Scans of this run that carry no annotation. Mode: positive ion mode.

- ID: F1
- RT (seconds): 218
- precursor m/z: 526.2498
104.0542 → 39
133.0315 → 129
150.0585 → 1000
151.0584 → 71
169.0951 → 63
176.0807 → 32
180.0987 → 65
209.1347 → 43
213.1247 → 45
231.1164 → 35
235.1353 → 48
251.9741 → 36
279.2305 → 129
292.1272 → 33
303.1669 → 42
305.1795 → 38
306.1828 → 42
312.1978 → 39
337.6705 → 35
366.1626 → 37
386.2600 → 34
411.1999 → 41
412.1471 → 61
434.1382 → 32
481.2518 → 35
517.7912 → 46
523.3739 → 75
524.2707 → 33
$$$$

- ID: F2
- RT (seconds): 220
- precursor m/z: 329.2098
95.0862 → 213
119.0852 → 249
129.0701 → 375
133.0641 → 208
145.1003 → 199
147.1147 → 380
159.1182 → 199
175.1146 → 285
179.1455 → 425
183.1157 → 217
190.8411 → 222
195.1117 → 195
241.1720 → 208
253.1966 → 380
254.2015 → 231
265.2552 → 235
283.2028 → 348
285.1761 → 222
291.2027 → 443
293.2044 → 262
294.2599 → 195
295.0961 → 321
295.2210 → 290
311.2165 → 231
313.1083 → 208
327.1571 → 348
327.2238 → 317
329.2089 → 1000
$$$$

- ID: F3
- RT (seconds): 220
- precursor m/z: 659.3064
184.0629 → 45
190.0863 → 40
194.0807 → 93
197.1239 → 41
217.0681 → 267
229.1544 → 61
239.1742 → 63
253.1963 → 55
270.1436 → 47
305.0935 → 65
311.2069 → 52
319.1686 → 67
319.2008 → 40
320.1729 → 49
335.1673 → 45
338.1636 → 46
341.1464 → 1000
342.1472 → 311
349.1840 → 62
456.7015 → 59
546.1912 → 40
557.2600 → 41
576.7708 → 47
586.7886 → 44
656.3137 → 48
657.3262 → 73
657.4092 → 53
659.3076 → 146
$$$$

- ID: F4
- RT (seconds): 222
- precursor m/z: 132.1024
86.0975 → 1000
113.9642 → 33
122.0228 → 71
132.1005 → 982
$$$$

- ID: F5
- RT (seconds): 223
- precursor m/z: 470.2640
166.0840 → 32
180.1003 → 50
189.1096 → 27
211.1280 → 33
213.1380 → 31
225.1351 → 43
226.1440 → 26
271.1416 → 39
272.1532 → 44
277.2171 → 40
285.1600 → 101
286.1681 → 27
295.2263 → 53
296.2364 → 29
303.1678 → 40
343.1675 → 37
344.1701 → 134
345.1391 → 35
345.1795 → 467
346.1815 → 160
347.1825 → 43
352.2326 → 36
433.2688 → 31
451.2183 → 29
467.3058 → 32
468.2475 → 105
468.2934 → 64
470.2646 → 1000
$$$$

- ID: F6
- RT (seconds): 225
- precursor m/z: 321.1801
83.0867 → 183
99.0455 → 83
108.0828 → 124
126.0941 → 227
136.0774 → 323
148.0744 → 124
150.0903 → 575
151.0963 → 141
161.1362 → 104
166.0897 → 323
168.1022 → 673
176.1387 → 109
178.0855 → 625
194.0796 → 449
196.0980 → 318
202.1001 → 116
203.1422 → 92
223.1579 → 120
273.1566 → 120
292.1723 → 91
293.1826 → 237
301.1460 → 96
302.1703 → 104
303.1681 → 564
304.1734 → 115
305.1731 → 137
319.1666 → 129
321.1782 → 1000
$$$$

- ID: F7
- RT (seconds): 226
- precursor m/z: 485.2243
127.0395 → 248
159.0984 → 316
168.1022 → 224
180.1008 → 456
187.0901 → 184
203.0489 → 1000
211.1133 → 260
269.1692 → 200
271.1663 → 256
280.1059 → 308
285.1229 → 212
331.2064 → 280
345.1425 → 476
349.1450 → 288
349.2200 → 388
359.1575 → 744
360.1648 → 192
361.1595 → 228
367.2287 → 276
385.2388 → 528
403.2563 → 432
404.2394 → 252
413.1566 → 204
470.2337 → 196
471.2372 → 192
482.2861 → 252
483.1617 → 324
485.2304 → 624
$$$$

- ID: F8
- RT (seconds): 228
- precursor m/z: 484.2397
103.0550 → 44
139.0761 → 44
145.0996 → 63
182.0818 → 47
201.1176 → 54
203.0429 → 54
204.0521 → 49
212.0961 → 44
225.1246 → 70
226.1111 → 89
241.1205 → 51
251.1858 → 60
281.2196 → 47
282.1642 → 72
286.1297 → 87
295.1431 → 74
297.1631 → 45
341.1587 → 47
359.1592 → 1000
360.1635 → 159
361.1600 → 85
362.1407 → 69
369.2507 → 63
403.2499 → 132
409.2924 → 53
482.2291 → 98
482.3026 → 54
484.2429 → 829
$$$$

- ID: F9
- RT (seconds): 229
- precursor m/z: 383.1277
116.0735 → 22
126.1256 → 21
184.0977 → 25
197.1013 → 32
199.1240 → 54
208.0950 → 22
213.0997 → 37
213.1337 → 35
214.1467 → 29
225.1111 → 24
226.1107 → 23
227.1173 → 37
241.1322 → 22
259.1407 → 28
273.1593 → 187
274.1656 → 54
299.1051 → 26
301.0737 → 29
301.1543 → 1000
302.1555 → 156
303.1695 → 44
363.2239 → 21
381.1958 → 56
381.2472 → 42
383.1297 → 173
$$$$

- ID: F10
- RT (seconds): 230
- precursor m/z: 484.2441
157.1008 → 63
175.1118 → 71
235.0948 → 62
243.0834 → 63
255.1602 → 83
269.1324 → 91
269.1907 → 69
270.1198 → 69
281.1292 → 112
293.1505 → 63
299.1359 → 81
345.1432 → 90
345.2165 → 88
349.1405 → 78
359.1594 → 1000
360.1620 → 326
361.1650 → 211
363.1724 → 74
373.2403 → 66
393.2845 → 63
403.2476 → 81
429.2913 → 77
437.1073 → 69
463.2659 → 63
481.2849 → 64
481.5290 → 63
482.2495 → 64
484.2455 → 887
$$$$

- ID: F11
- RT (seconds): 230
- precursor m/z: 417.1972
79.0570 → 133
116.0719 → 172
120.0869 → 143
180.1038 → 434
181.1057 → 140
195.0947 → 136
220.1006 → 140
244.1364 → 136
257.0934 → 219
291.1912 → 211
292.1205 → 226
294.1363 → 387
295.1411 → 391
301.2193 → 204
311.2084 → 161
317.2087 → 240
318.2108 → 176
319.2246 → 1000
331.1263 → 143
335.2205 → 287
338.1465 → 140
351.6688 → 140
354.1470 → 136
371.2585 → 143
403.2427 → 129
415.2021 → 165
415.2484 → 154
417.1914 → 602
$$$$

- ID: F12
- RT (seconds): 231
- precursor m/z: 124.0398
78.0390 → 29
107.0856 → 15
124.0410 → 1000
$$$$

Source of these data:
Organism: Mus musculus
Instrument: maXis
Material: feces
Treatment: high-fat diet
Health: NASH driven HCC, TGFbRflox/flox
Time: 5 months
Antibiotics: none
Method: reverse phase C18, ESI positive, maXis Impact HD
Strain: FVB
Extract: ethanol-water (9:1)
Dataset: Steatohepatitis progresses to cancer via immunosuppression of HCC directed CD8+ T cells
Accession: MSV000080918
